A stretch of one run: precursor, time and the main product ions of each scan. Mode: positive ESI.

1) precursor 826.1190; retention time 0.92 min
Dominant: [622.0295]
Major: [188.0701]
Minor: [205.0966 / 623.0328]
Trace: [189.0720 / 209.0791]

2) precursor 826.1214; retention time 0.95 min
Dominant: [622.0281]
Major: [188.0707]
Minor: [189.0743 / 205.0967 / 623.0305]
Trace: [146.0607 / 206.1014 / 209.0776 / 540.0031 / 624.0343 / 644.0175]

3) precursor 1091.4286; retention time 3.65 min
Dominant: [740.2830]
Major: [497.2029 / 611.2398 / 741.2825 / 869.3297]
Minor: [230.0795 / 373.1299 / 382.1683 / 594.2147 / 595.2316 / 612.2299 / 852.3100 / 853.3027 / 870.3259 / 926.3478 / 1074.4207 / 1075.4052 / 1091.4238]

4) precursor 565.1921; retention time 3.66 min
Dominant: [120.0782 / 267.1190 / 291.1210 / 295.1161 / 309.1270 / 309.1725 / 311.1030 / 325.0914 / 491.6595]
Major: [166.0820 / 197.0773 / 201.9992 / 225.0436 / 265.1449 / 293.1359 / 295.1521 / 311.1440 / 492.1570]

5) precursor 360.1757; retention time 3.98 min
Dominant: [117.0379 / 123.0381 / 123.0791 / 139.0081 / 145.0181 / 189.0443 / 197.0784 / 360.1711]
Major: [95.0488 / 109.1003 / 111.0441 / 138.0425 / 179.0685 / 195.0425]

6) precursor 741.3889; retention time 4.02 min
Dominant: [741.3886]

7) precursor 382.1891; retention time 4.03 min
Dominant: [382.1878]
Minor: [89.0592 / 99.0456 / 145.0173 / 233.0751 / 237.1112 / 251.0862 / 303.1414 / 305.1579 / 331.1802 / 349.1859 / 379.6781]
Trace: [83.0494 / 209.0794 / 223.0935 / 347.1688 / 375.1890 / 379.1770]

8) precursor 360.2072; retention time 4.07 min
Dominant: [89.0588 / 123.0419 / 131.0702 / 133.0861 / 157.0181 / 207.0533 / 233.0665]
Major: [111.0406 / 135.0782 / 152.0593 / 163.0278 / 174.0735 / 189.0446 / 197.0813 / 227.1061 / 277.0944 / 315.1541 / 337.1693]

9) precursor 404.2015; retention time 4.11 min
Dominant: [404.2016]
Minor: [123.0427 / 139.0065 / 145.0130 / 157.0149 / 197.0773 / 255.1183 / 332.1800 / 349.1927 / 379.1809 / 391.1875 / 393.2165 / 401.6920]
Trace: [95.0843 / 99.0417 / 123.0828 / 127.0775 / 233.0660]

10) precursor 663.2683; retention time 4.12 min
Dominant: [120.0811]
Minor: [123.0384 / 137.0595 / 209.0755 / 213.0348 / 240.1318 / 244.0967 / 253.1152 / 254.1254 / 316.1210 / 329.1584 / 341.1570 / 345.1890 / 355.1870 / 357.1592 / 357.1880 / 439.2181 / 497.2007]

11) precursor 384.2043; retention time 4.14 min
Dominant: [384.2018]
Major: [79.0549 / 89.0596 / 123.0414 / 131.0255 / 181.0864 / 193.0696 / 197.0748 / 255.1220]
Minor: [87.0448 / 123.0831 / 127.0078 / 137.0579 / 139.0056 / 144.0763]

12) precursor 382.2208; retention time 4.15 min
Dominant: [123.0799 / 209.0777]
Major: [111.0453 / 111.0796 / 134.0996 / 137.0982 / 157.0157 / 163.0780 / 177.1133 / 195.0952 / 197.0757 / 207.0570 / 211.0920 / 225.0694 / 233.0672 / 237.1041 / 262.1239 / 366.1433]

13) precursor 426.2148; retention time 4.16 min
Dominant: [426.2145]
Minor: [347.1666 / 349.1846 / 423.7051]
Trace: [89.0574 / 99.0440 / 209.0793 / 223.0938 / 233.0687 / 251.0797 / 303.1371 / 305.1576 / 321.1244 / 331.1768 / 375.1986 / 391.1930 / 393.2040 / 423.2089]

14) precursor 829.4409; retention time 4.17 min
Dominant: [829.4409]
Trace: [123.0421 / 133.0859 / 137.0564 / 181.0836 / 211.0945 / 215.0589 / 283.1102 / 385.0180 / 433.2020 / 459.2201 / 469.2465 / 471.2276 / 569.3129]

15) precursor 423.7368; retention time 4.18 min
Dominant: [89.0602 / 209.0781 / 237.1075 / 393.2056 / 401.1912 / 419.2237]
Major: [97.0660 / 99.0449 / 111.0425 / 125.0576 / 133.0846 / 139.0051 / 189.0363 / 233.0765 / 239.1247 / 251.1232 / 277.0929 / 349.1747]

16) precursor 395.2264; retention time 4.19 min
Dominant: [89.0599 / 133.0856 / 177.1126 / 209.0770]
Major: [139.0062 / 179.1008 / 223.0940 / 347.1670]
Minor: [102.0674 / 191.0645 / 237.1095 / 251.0811 / 294.1805 / 349.1742 / 393.2043]

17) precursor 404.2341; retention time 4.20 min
Dominant: [133.0845 / 233.0715]
Major: [89.0610 / 111.0418 / 123.0434 / 137.0564 / 157.0163 / 181.0812 / 183.0587 / 189.0378 / 195.1024 / 197.0756 / 205.0877 / 209.0794 / 255.1194 / 277.0933 / 307.1270 / 347.1752]

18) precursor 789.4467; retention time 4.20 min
Dominant: [789.4452]
Minor: [786.4177]
Trace: [123.0400 / 266.1086 / 311.1910 / 395.1659 / 399.1995 / 401.2099 / 413.1783 / 431.1857 / 443.1917 / 457.0833 / 457.2120 / 787.4260]

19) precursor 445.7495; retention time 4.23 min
Dominant: [89.0614 / 123.0412 / 233.0681]
Major: [99.0434 / 133.0848 / 137.0567 / 139.0071 / 177.1115 / 218.0974 / 234.0713 / 303.1422 / 305.1606 / 347.1746 / 393.2060 / 419.2231 / 423.2107 / 423.7122 / 437.2332]

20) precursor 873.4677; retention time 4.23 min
Dominant: [873.4675]
Trace: [89.0621 / 171.1074 / 177.1102 / 223.1619 / 283.1163 / 494.2158 / 819.0732 / 819.4123]

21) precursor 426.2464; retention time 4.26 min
Dominant: [87.0448 / 89.0629 / 109.0657 / 111.0456 / 174.0717 / 177.1130 / 179.0710 / 181.0858 / 209.0791 / 223.0918 / 233.0685 / 237.1056 / 284.1334]
Major: [97.0623 / 133.0853 / 267.1201 / 309.1303 / 403.2090]

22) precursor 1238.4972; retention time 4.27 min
Dominant: [740.2845]
Major: [497.1986 / 611.2430 / 741.2845 / 869.3264 / 926.3485 / 1073.4172 / 1074.4174]
Minor: [244.0925 / 373.1353 / 382.1721 / 612.2386 / 723.2637 / 742.2932 / 852.3063 / 870.3306 / 909.3247 / 927.3493]

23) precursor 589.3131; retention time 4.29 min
Dominant: [589.3116]
Minor: [89.0594 / 133.0855 / 586.3033 / 586.8068]
Trace: [87.0426 / 177.1120 / 181.0829 / 209.0776 / 277.0941 / 305.1557 / 329.1561 / 349.1808 / 393.2101 / 437.2388 / 481.2575 / 564.2938 / 587.3039]

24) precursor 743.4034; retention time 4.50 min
Dominant: [743.4025]
Minor: [89.0596 / 133.0846 / 177.1108 / 740.3897 / 740.8972]
Trace: [87.0422 / 287.1515 / 305.1601 / 349.1803 / 393.2104 / 437.2376 / 481.2601 / 525.2896 / 569.3085 / 613.3481 / 741.3957 / 741.8984]

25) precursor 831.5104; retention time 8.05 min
Dominant: [184.0729 / 309.2787 / 831.4995]
Minor: [89.0606 / 123.0418 / 133.0850 / 137.0557 / 181.0840 / 185.0759 / 193.0834 / 195.0985 / 197.0775 / 209.0789 / 211.0922 / 271.1143 / 310.2833 / 415.1961 / 443.2235]

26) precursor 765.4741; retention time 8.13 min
Dominant: [184.0727]
Major: [309.2784]
Minor: [123.0413 / 133.0854 / 137.0583 / 310.2837]
Trace: [89.0596 / 97.0652 / 123.0813 / 155.0696 / 181.0840 / 185.0773 / 195.0974 / 197.0784 / 209.0779 / 211.0925 / 255.1196 / 763.4415]

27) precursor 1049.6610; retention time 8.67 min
Dominant: [1049.6610]
Minor: [622.0282]
Trace: [97.0647 / 123.0415 / 137.0566 / 165.0912 / 181.0802 / 184.0737 / 193.0847 / 197.0787 / 211.0896 / 251.1214 / 253.1029 / 309.2791 / 311.1472 / 547.2794 / 573.2826 / 1047.5129]

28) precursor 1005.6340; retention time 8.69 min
Dominant: [1005.6329]
Minor: [123.0410 / 181.0838 / 197.0773 / 209.0783 / 237.1085 / 309.2801]
Trace: [97.0651 / 123.0798 / 137.0573 / 139.0753 / 163.0715 / 211.0936 / 223.0929 / 329.1581 / 415.1934 / 515.2495 / 1003.5097]

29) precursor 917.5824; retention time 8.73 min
Dominant: [917.5815]
Minor: [123.0411 / 209.0774 / 237.1090 / 255.1178 / 309.2811]
Trace: [123.0799 / 137.0568 / 179.0669 / 181.0827 / 184.0709 / 193.0854 / 195.0995 / 197.0770 / 403.1907 / 443.2253 / 471.2265 / 517.2614]

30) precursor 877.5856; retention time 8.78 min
Dominant: [877.5884]
Minor: [184.0733]
Trace: [123.0407 / 137.0560 / 197.0780 / 209.0788 / 211.0925 / 255.1186 / 309.2781 / 329.1567 / 441.2068 / 443.2256 / 459.2247 / 461.2314 / 499.2469 / 873.5556 / 874.5588 / 875.5555]

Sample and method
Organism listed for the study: Homo sapiens
MS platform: maXis
Method: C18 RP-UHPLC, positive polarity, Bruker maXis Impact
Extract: ethanol
Data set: CIAO C18-LC-MS/MS Positive Polarity
Accession: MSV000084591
